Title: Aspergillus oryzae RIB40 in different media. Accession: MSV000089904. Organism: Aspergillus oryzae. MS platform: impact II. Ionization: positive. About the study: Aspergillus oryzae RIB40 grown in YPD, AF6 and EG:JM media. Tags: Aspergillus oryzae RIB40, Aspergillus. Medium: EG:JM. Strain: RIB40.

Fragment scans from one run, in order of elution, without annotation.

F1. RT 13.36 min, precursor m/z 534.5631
<peaks>
m=239.234 h=4
m=256.262 h=3
m=268.298 h=7
m=269.301 h=2
m=280.263 h=3
m=294.314 h=2
m=296.257 h=3
m=296.330 h=64
m=297.333 h=15
m=298.273 h=2
m=363.789 h=3
m=408.788 h=3
m=531.355 h=3
m=531.389 h=46
m=532.393 h=16
m=534.564 h=100
</peaks>

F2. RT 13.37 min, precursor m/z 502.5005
<peaks>
m=239.234 h=9
m=256.261 h=10
m=264.267 h=7
m=266.283 h=40
m=267.286 h=7
m=268.298 h=100
m=269.302 h=9
</peaks>

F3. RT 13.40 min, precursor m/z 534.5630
<peaks>
m=239.234 h=3
m=256.261 h=4
m=268.299 h=7
m=280.262 h=5
m=296.330 h=55
m=297.334 h=13
m=298.272 h=3
m=363.790 h=2
m=531.390 h=49
m=532.393 h=15
m=534.564 h=100
</peaks>

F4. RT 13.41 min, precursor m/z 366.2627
<peaks>
m=153.123 h=4
m=176.140 h=12
m=190.082 h=7
m=194.111 h=13
m=220.127 h=6
m=222.106 h=4
m=222.143 h=5
m=228.230 h=4
m=236.123 h=8
m=244.156 h=14
m=250.102 h=4
m=256.261 h=12
m=266.134 h=5
m=278.135 h=5
m=280.151 h=18
m=281.152 h=4
m=284.292 h=8
m=311.169 h=5
m=318.240 h=36
m=319.244 h=9
m=320.255 h=99
m=321.257 h=26
m=322.199 h=4
m=324.326 h=100
m=325.328 h=20
m=364.204 h=4
m=364.247 h=22
m=366.262 h=10
</peaks>

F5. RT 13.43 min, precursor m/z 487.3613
<peaks>
m=133.080 h=1
m=177.109 h=1
m=210.107 h=2
m=247.203 h=1
m=248.124 h=1
m=254.282 h=2
m=316.226 h=1
m=318.240 h=1
m=483.372 h=1
m=483.506 h=2
m=484.514 h=1
m=485.312 h=2
m=485.348 h=4
m=485.384 h=4
m=487.363 h=100
</peaks>

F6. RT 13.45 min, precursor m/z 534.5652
<peaks>
m=239.234 h=4
m=256.262 h=3
m=266.282 h=2
m=268.298 h=8
m=280.263 h=4
m=282.278 h=2
m=296.330 h=63
m=297.333 h=11
m=363.790 h=2
m=531.389 h=52
m=532.393 h=17
m=534.563 h=100
</peaks>

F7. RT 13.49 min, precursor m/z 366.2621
<peaks>
m=176.139 h=18
m=180.094 h=4
m=187.023 h=5
m=194.112 h=11
m=210.107 h=6
m=220.128 h=6
m=222.109 h=4
m=236.123 h=6
m=244.154 h=14
m=252.117 h=4
m=256.261 h=48
m=257.264 h=7
m=266.998 h=4
m=276.173 h=4
m=278.134 h=4
m=280.150 h=9
m=284.292 h=5
m=318.239 h=41
m=320.255 h=95
m=321.259 h=25
m=322.261 h=4
m=324.325 h=100
m=325.328 h=32
m=339.198 h=8
m=363.198 h=5
m=364.210 h=5
m=364.245 h=20
m=366.262 h=9
</peaks>

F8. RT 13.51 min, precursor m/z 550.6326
<peaks>
m=177.108 h=2
m=256.261 h=2
m=266.283 h=2
m=268.298 h=18
m=269.302 h=3
m=280.264 h=2
m=327.202 h=2
m=504.515 h=2
m=506.531 h=52
m=507.535 h=19
m=508.539 h=5
m=546.407 h=3
m=547.381 h=6
m=550.631 h=100
</peaks>

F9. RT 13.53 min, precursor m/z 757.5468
<peaks>
m=136.107 h=3
m=147.060 h=2
m=173.127 h=2
m=177.108 h=5
m=220.128 h=4
m=227.198 h=41
m=228.201 h=28
m=229.204 h=6
m=276.150 h=2
m=281.049 h=10
m=283.279 h=2
m=302.247 h=2
m=318.239 h=2
m=341.017 h=4
m=342.015 h=3
m=355.070 h=4
m=356.066 h=2
m=392.244 h=2
m=415.036 h=4
m=416.035 h=2
m=503.305 h=2
m=504.517 h=2
m=506.535 h=2
m=753.400 h=2
m=753.482 h=3
m=754.502 h=4
m=755.459 h=42
m=757.547 h=100
</peaks>

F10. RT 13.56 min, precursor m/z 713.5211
<peaks>
m=133.080 h=1
m=177.108 h=2
m=199.128 h=1
m=227.197 h=17
m=228.201 h=11
m=229.204 h=1
m=334.231 h=1
m=366.262 h=1
m=367.266 h=1
m=503.307 h=1
m=506.533 h=1
m=531.302 h=1
m=552.343 h=1
m=709.452 h=1
m=709.500 h=2
m=710.457 h=1
m=711.432 h=21
m=713.521 h=100
</peaks>

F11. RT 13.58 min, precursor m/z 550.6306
<peaks>
m=177.108 h=2
m=239.234 h=1
m=256.262 h=1
m=264.265 h=1
m=266.283 h=4
m=268.298 h=11
m=269.302 h=2
m=429.321 h=1
m=504.514 h=3
m=505.521 h=1
m=506.532 h=28
m=507.535 h=10
m=508.541 h=2
m=532.985 h=1
m=533.492 h=2
m=533.992 h=2
m=546.409 h=2
m=547.384 h=5
m=548.383 h=2
m=550.631 h=100
</peaks>

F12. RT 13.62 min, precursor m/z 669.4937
<peaks>
m=133.081 h=3
m=177.108 h=2
m=205.103 h=1
m=221.134 h=1
m=227.198 h=6
m=228.200 h=5
m=280.261 h=1
m=283.171 h=1
m=283.263 h=1
m=311.293 h=11
m=312.298 h=3
m=378.225 h=1
m=459.284 h=1
m=665.428 h=1
m=665.473 h=2
m=666.432 h=2
m=666.643 h=2
m=667.406 h=24
m=667.537 h=1
m=667.643 h=1
m=669.495 h=100
</peaks>
